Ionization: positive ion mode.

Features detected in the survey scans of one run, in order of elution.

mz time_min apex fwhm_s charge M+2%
635.645 15.69 6.9e1 8 - -
572.532 15.69 6.4e1 8 - -
528.552 15.69 5.6e1 5 - -
487.365 15.69 1.8e1 4 - -
616.586 15.69 1.1e2 11 - -
677.688 15.69 5.0e1 4 - -
101.011 15.69 3.0e1 6 - -
101.508 15.69 2.4e1 5 - -
433.247 15.69 2.2e1 3 - -
574.538 15.70 1.1e2 11 - -
491.248 15.70 2.6e1 4 - -
513.223 15.70 1.8e1 5 - -
646.640 15.71 1.0e2 10 - -
682.656 15.71 4.3e1 5 - -
539.540 15.72 8.0e1 7 - -
595.604 15.72 7.0e1 7 - -
473.234 15.72 3.5e1 4 - -
588.557 15.73 1.1e2 18 - -
581.585 15.73 8.3e1 5 - -
539.549 15.73 7.5e1 5 - -
482.469 15.73 5.9e1 5 - -
663.683 15.73 5.9e1 3 - -
679.670 15.73 4.9e1 9 - -
495.487 15.73 3.3e1 4 - -
610.625 15.74 1.1e2 12 - -
582.587 15.74 1.1e2 4 - -
365.272 15.74 8.4e1 3 - -
672.655 15.74 6.6e1 4 - -
542.553 15.74 6.2e1 4 - -
714.684 15.74 5.2e1 5 - -
601.553 15.74 4.8e1 6 - -
507.263 15.74 4.0e1 4 - -
541.179 15.74 1.7e1 5 - -
560.518 15.75 1.0e2 12 - -
114.014 15.75 1.9e1 5 - -
553.559 15.75 9.4e1 10 - -
496.497 15.75 7.9e1 5 - -
623.630 15.75 7.5e1 10 - -
635.629 15.75 7.3e1 4 - -
494.479 15.75 6.9e1 12 - -
525.528 15.75 6.5e1 3 - -
649.650 15.75 5.6e1 2 - -
738.708 15.75 2.3e1 4 - -
433.254 15.75 2.0e1 3 - -
605.584 15.76 8.6e1 5 - -
678.692 15.76 7.5e1 6 - -
182.970 15.76 6.8e1 3 - -
686.668 15.76 5.9e1 15 - -
703.670 15.76 3.9e1 4 - -
744.725 15.76 2.1e1 4 - -
526.534 15.77 1.1e2 5 - -
574.532 15.77 1.1e2 13 - -
567.570 15.77 1.0e2 8 - -
537.525 15.77 7.5e1 10 - -
563.542 15.77 7.1e1 5 - -
569.598 15.77 6.5e1 5 - -
223.992 15.77 4.5e1 5 - -
145.963 15.77 3.7e1 10 - -
660.657 15.78 1.1e2 3 - -
644.614 15.78 9.1e1 4 - -
144.988 15.78 8.7e1 16 - -
512.524 15.78 8.7e1 5 - -
354.196 15.78 5.7e1 4 - -
492.453 15.78 3.9e1 4 - -
616.592 15.79 1.1e2 6 - -
591.569 15.79 8.4e1 6 - -
556.574 15.79 6.4e1 9 - -
549.529 15.79 6.3e1 7 - -
465.275 15.80 9.1e1 5 - -
595.596 15.80 8.3e1 7 - -
642.603 15.80 6.5e1 5 - -
692.705 15.80 5.4e1 4 - -
752.708 15.80 1.8e1 6 - -
149.933 15.80 1.4e1 5 - -
579.571 15.80 9.9e1 18 - -
565.555 15.80 8.9e1 3 - -
551.542 15.80 8.4e1 7 - -
676.672 15.80 7.9e1 3 - -
619.600 15.80 7.8e1 8 - -
663.639 15.80 7.0e1 3 - -
629.581 15.80 5.6e1 6 - -
597.620 15.80 4.8e1 3 - -
528.522 15.80 4.6e1 4 - -
521.487 15.80 4.0e1 5 - -
448.263 15.80 3.2e1 3 - -
158.970 15.80 2.7e1 3 - -
498.508 15.81 7.9e1 12 - -
532.486 15.81 6.3e1 4 - -
710.676 15.81 3.8e1 7 - -
691.718 15.81 3.8e1 2 - -
101.508 15.81 1.8e1 3 - -
581.580 15.82 9.1e1 8 - -
569.585 15.82 7.3e1 14 - -
146.983 15.82 4.3e1 21 - -
687.691 15.82 3.4e1 4 - -
600.571 15.83 8.7e1 4 - -
615.579 15.83 4.9e1 7 - -
422.357 15.83 2.9e1 4 - -
588.568 15.84 1.2e2 4 - -
539.546 15.84 7.4e1 4 - -
661.653 15.84 5.7e1 3 - -
712.689 15.84 3.6e1 9 - -
625.635 15.85 6.3e1 4 - -
484.494 15.85 5.8e1 8 - -
674.665 15.85 8.5e1 20 - -
544.492 15.85 5.6e1 3 - -
614.575 15.86 8.6e1 12 - -
673.654 15.86 5.4e1 13 - -
695.142 15.86 2.2e1 3 - -
384.345 15.86 2.1e1 4 - -
103.958 15.86 1.9e1 7 - -
528.549 15.87 5.2e1 5 - -
652.668 15.88 1.0e2 4 - -
512.529 15.88 8.8e1 5 - -
635.643 15.88 6.5e1 4 - -
535.508 15.88 5.5e1 5 - -
182.969 15.88 5.0e1 6 - -
100.011 15.88 2.9e1 18 - -
551.538 15.89 8.0e1 9 - -
542.562 15.89 7.2e1 11 - -
558.517 15.89 6.7e1 7 - -
603.565 15.89 6.7e1 9 - -
575.532 15.89 6.6e1 5 - -
597.597 15.89 6.1e1 3 - -
560.520 15.90 9.7e1 8 - -
672.645 15.90 7.5e1 6 - -
702.692 15.90 6.8e1 8 - -
670.632 15.90 6.8e1 5 - -
497.483 15.90 2.8e1 5 - -
658.644 15.91 1.0e2 3 - -
615.555 15.91 5.6e1 5 - -
528.230 15.91 3.7e1 7 - -
584.504 15.91 3.2e1 4 - -
717.721 15.91 2.8e1 9 - -
101.506 15.91 1.9e1 5 - -
383.303 15.91 5.1e1 8 - -
458.466 15.91 1.9e1 5 - -
624.644 15.92 1.2e2 5 - -
579.575 15.92 1.0e2 4 - -
688.675 15.92 8.4e1 14 - -
633.617 15.92 7.7e1 5 - -
537.518 15.92 6.3e1 7 - -
677.678 15.92 5.4e1 7 - -
464.409 15.92 2.1e1 4 - -
510.508 15.93 1.0e2 8 - -
684.645 15.93 5.5e1 9 - -
671.636 15.93 4.9e1 5 - -
490.455 15.93 2.5e1 7 - -
593.587 15.94 9.7e1 11 - -
413.272 15.94 5.2e1 6 - -
698.663 15.94 5.0e1 3 - -
492.459 15.94 3.6e1 3 - -
663.217 15.94 2.0e1 5 - -
170.102 15.94 1.5e1 6 - -
617.589 15.95 6.8e1 7 - -
506.476 15.95 6.2e1 5 - -
704.712 15.95 5.5e1 3 - -
141.991 15.95 5.1e1 6 - -
456.476 15.95 2.6e1 3 - -
526.530 15.96 1.1e2 6 - -
664.681 15.96 8.8e1 11 - -
487.394 15.96 2.2e1 4 - -
101.073 15.96 1.1e2 32 - -
660.650 15.96 1.1e2 4 - -
658.631 15.96 8.5e1 5 - -
141.004 15.96 6.9e1 7 - -
523.485 15.96 3.2e1 3 - -
115.963 15.96 1.8e1 4 - -
650.659 15.97 1.1e2 2 - -
574.545 15.97 1.0e2 9 - -
139.991 15.97 1.0e2 15 - -
676.685 15.97 9.0e1 5 1 -
663.653 15.97 6.6e1 5 - -
465.272 15.97 6.0e1 5 - -
718.730 15.97 5.0e1 3 - -
705.693 15.97 3.6e1 4 - -
643.609 15.99 5.7e1 4 - -
691.686 15.99 5.2e1 4 - -
730.724 15.99 2.9e1 6 - -
711.674 15.99 2.2e1 3 - -
103.961 15.99 2.0e1 4 - -
586.543 16.00 7.5e1 8 - -
647.640 16.00 7.1e1 7 - -
228.203 16.00 5.6e1 3 - -
146.984 16.00 3.8e1 7 - -
746.732 16.00 3.4e1 4 - -
713.673 16.00 2.7e1 6 - -
144.988 16.01 9.2e1 13 - -
565.559 16.01 8.4e1 6 - -
688.687 16.01 7.2e1 6 - -
583.595 16.01 6.8e1 5 - -
612.648 16.01 4.2e1 5 - -
186.987 16.01 3.9e1 11 - -
406.338 16.02 9.7e1 5 - -
700.674 16.02 5.5e1 9 - -
716.696 16.02 5.3e1 4 - -
480.445 16.02 4.1e1 4 - -
699.655 16.02 3.3e1 4 - -
567.579 16.02 9.8e1 9 - -
621.618 16.02 9.3e1 11 - -
635.631 16.02 7.9e1 5 - -
584.593 16.02 7.8e1 7 - -
553.557 16.02 7.4e1 8 - -
294.298 16.02 6.9e1 3 - -
639.647 16.02 6.3e1 8 - -
492.460 16.02 4.7e1 6 - -
113.019 16.02 3.7e1 6 - -
715.671 16.02 3.3e1 6 - -
226.962 16.03 8.9e1 7 - -
642.601 16.03 8.9e1 7 - -
643.593 16.03 6.2e1 6 - -
549.523 16.03 6.0e1 2 - -
645.602 16.03 6.0e1 6 - -
629.592 16.03 5.0e1 8 - -
182.971 16.04 3.5e1 4 - -
616.585 16.05 1.1e2 10 - -
605.587 16.05 9.8e1 3 - -
577.567 16.05 8.5e1 11 - -
633.622 16.05 8.0e1 5 - -
603.573 16.05 7.7e1 5 - -
617.586 16.05 7.7e1 3 - -
539.546 16.05 6.6e1 11 - -
497.502 16.05 3.4e1 6 - -
780.731 16.05 2.3e1 7 - -
551.538 16.06 8.7e1 10 - -
593.585 16.07 1.0e2 12 - -
692.695 16.07 7.0e1 3 - -
694.708 16.07 4.9e1 3 - -
436.368 16.07 2.1e1 4 - -
764.799 16.07 1.8e1 5 - -
607.593 16.08 1.0e2 6 - -
526.539 16.08 9.8e1 8 - -
560.521 16.08 8.2e1 5 - -
575.539 16.08 6.6e1 7 - -
669.625 16.08 4.4e1 5 - -
146.991 16.08 4.3e1 4 - -
663.651 16.09 7.1e1 6 - -
569.575 16.09 7.0e1 4 - -
570.597 16.09 6.7e1 4 - -
494.475 16.09 5.7e1 6 - -
506.257 16.09 4.6e1 5 - -
683.641 16.09 4.2e1 4 - -
365.107 16.09 3.7e1 7 - -
465.269 16.09 3.5e1 5 - -
546.511 16.10 8.0e1 4 - -
664.672 16.11 1.1e2 5 1 -
688.676 16.11 9.0e1 9 - -
631.596 16.11 7.0e1 7 - -
511.512 16.12 5.0e1 5 - -
468.443 16.12 2.6e1 4 - -
540.553 16.13 1.2e2 24 - -
579.576 16.13 1.1e2 3 - -
651.664 16.13 7.0e1 7 - -
583.609 16.13 6.8e1 11 - -
694.718 16.13 6.4e1 3 - -
698.659 16.13 4.9e1 6 - -
480.440 16.13 4.8e1 4 - -
708.716 16.13 4.3e1 4 - -
693.635 16.13 3.0e1 5 - -
129.994 16.13 2.2e1 8 - -
413.282 16.13 4.8e1 7 - -
689.667 16.13 4.5e1 3 - -
142.990 16.13 2.2e1 3 - -
690.694 16.14 9.0e1 9 - -
674.658 16.14 8.8e1 3 - -
512.527 16.14 7.8e1 3 - -
495.480 16.14 3.1e1 4 - -
182.971 16.14 2.5e1 4 - -
113.017 16.14 2.1e1 7 - -
605.587 16.15 9.9e1 9 - -
574.549 16.15 9.1e1 6 - -
603.563 16.15 7.3e1 12 - -
549.523 16.15 7.0e1 5 - -
478.466 16.15 1.8e1 3 - -
798.764 16.15 1.7e1 3 - -
526.529 16.16 1.0e2 4 - -
525.518 16.16 5.7e1 8 - -
158.971 16.16 5.2e1 17 - -
320.313 16.17 1.1e2 4 - -
588.560 16.17 1.1e2 8 - -
716.716 16.17 6.1e1 5 - -
643.609 16.17 5.0e1 5 - -
710.658 16.17 4.3e1 5 - -
625.683 16.17 3.5e1 4 - -
102.093 16.17 1.8e1 6 - -
548.520 16.18 1.1e2 11 - -
671.630 16.18 4.9e1 9 - -
291.212 16.18 3.4e1 3 - -
678.687 16.18 1.1e2 13 - -
706.719 16.18 6.9e1 6 - -
670.635 16.18 6.5e1 5 - -
561.524 16.18 6.2e1 3 - -
718.732 16.18 6.2e1 11 - -
265.969 16.18 3.8e1 7 - -
762.741 16.18 2.3e1 4 - -
567.570 16.19 9.3e1 6 - -
609.614 16.19 8.8e1 14 - -
492.448 16.19 3.7e1 5 - -
365.106 16.19 3.1e1 5 - -
100.014 16.19 1.5e1 4 - -
508.492 16.20 8.4e1 9 - -
689.683 16.20 5.2e1 4 - -
658.634 16.21 9.5e1 12 - -
543.470 16.21 2.3e1 4 - -
756.745 16.21 2.2e1 3 - -
652.673 16.22 9.5e1 7 - -
692.706 16.22 8.9e1 4 - -
633.607 16.22 8.5e1 5 - -
139.996 16.22 6.0e1 4 - -
484.495 16.22 4.8e1 5 - -
504.446 16.22 3.0e1 6 - -
142.996 16.22 1.7e1 5 - -
522.503 16.23 1.0e2 9 - -
553.556 16.23 8.5e1 4 - -
707.732 16.23 3.5e1 4 - -
112.519 16.23 2.3e1 4 - -
614.558 16.24 8.4e1 4 - -
704.708 16.24 6.3e1 8 - -
610.633 16.24 1.0e2 5 - -
591.568 16.24 8.7e1 6 - -
539.544 16.24 7.9e1 9 - -
498.506 16.24 7.1e1 13 - -
677.681 16.24 6.8e1 5 - -
705.708 16.24 6.1e1 6 - -
660.637 16.25 1.1e2 7 - -
579.577 16.25 1.0e2 6 - -
664.683 16.25 1.0e2 7 - -
534.512 16.25 9.2e1 4 - -
526.538 16.25 9.2e1 5 - -
663.666 16.25 7.4e1 5 - -
158.973 16.25 5.5e1 4 - -
136.025 16.25 2.8e1 5 - -
621.616 16.26 1.1e2 6 - -
747.796 16.26 1.5e1 3 - -
496.494 16.28 7.5e1 3 - -
184.987 16.28 5.0e1 4 - -
561.509 16.28 4.7e1 5 - -
533.496 16.28 3.5e1 4 - -
531.471 16.28 2.1e1 4 - -
607.603 16.29 1.0e2 7 - -
631.610 16.29 7.7e1 7 - -
732.720 16.29 4.2e1 7 - -
103.960 16.29 3.1e1 24 - -
548.520 16.29 1.1e2 8 - -
574.535 16.29 9.4e1 5 - -
692.708 16.29 8.5e1 3 - -
567.571 16.30 8.9e1 9 - -
728.709 16.30 3.8e1 4 - -
498.886 16.30 2.6e1 5 - -
493.462 16.30 2.5e1 8 - -
676.682 16.31 1.1e2 11 - -
144.988 16.31 9.0e1 13 - -
614.566 16.31 8.8e1 7 - -
600.561 16.31 7.8e1 11 - -
685.631 16.31 4.5e1 8 - -
523.505 16.31 4.3e1 4 - -
527.248 16.31 3.3e1 5 - -
545.492 16.31 3.0e1 3 - -
115.084 16.32 2.7e1 5 - -
443.348 16.32 2.6e1 5 - -
436.376 16.32 2.5e1 3 - -
684.655 16.33 6.5e1 4 - -
601.548 16.33 5.7e1 9 - -
589.555 16.34 6.7e1 8 - -
537.529 16.34 6.2e1 6 - -
668.631 16.34 5.5e1 4 - -
139.990 16.34 4.7e1 4 - -
747.752 16.34 2.5e1 4 - -
482.467 16.35 5.0e1 5 - -
714.680 16.35 4.5e1 4 - -
658.631 16.35 1.0e2 8 - -
638.658 16.35 1.0e2 5 - -
510.500 16.35 9.6e1 5 - -
574.539 16.35 9.4e1 7 - -
686.663 16.35 8.6e1 5 - -
563.553 16.35 6.3e1 3 - -
689.673 16.35 5.2e1 6 - -
587.535 16.35 5.1e1 5 - -
678.670 16.36 9.2e1 5 - -
560.520 16.36 7.7e1 7 - -
716.705 16.36 5.8e1 6 - -
715.660 16.36 4.7e1 4 - -
129.993 16.36 3.3e1 11 - -
170.099 16.36 1.9e1 4 - -
665.660 16.37 6.4e1 6 - -
710.668 16.37 3.6e1 3 - -
492.477 16.37 3.4e1 5 - -
526.531 16.38 1.0e2 6 - -
146.988 16.38 5.4e1 7 - -
541.561 16.38 4.8e1 8 - -
717.701 16.38 4.3e1 4 - -
754.714 16.38 2.7e1 4 - -
548.528 16.39 9.9e1 7 - -
579.576 16.39 9.8e1 3 - -
563.541 16.39 8.0e1 4 - -
649.641 16.39 7.9e1 4 - -
645.616 16.39 7.7e1 15 - -
686.671 16.39 7.2e1 6 - -
520.483 16.39 6.2e1 5 - -
338.342 16.39 5.1e1 6 - -
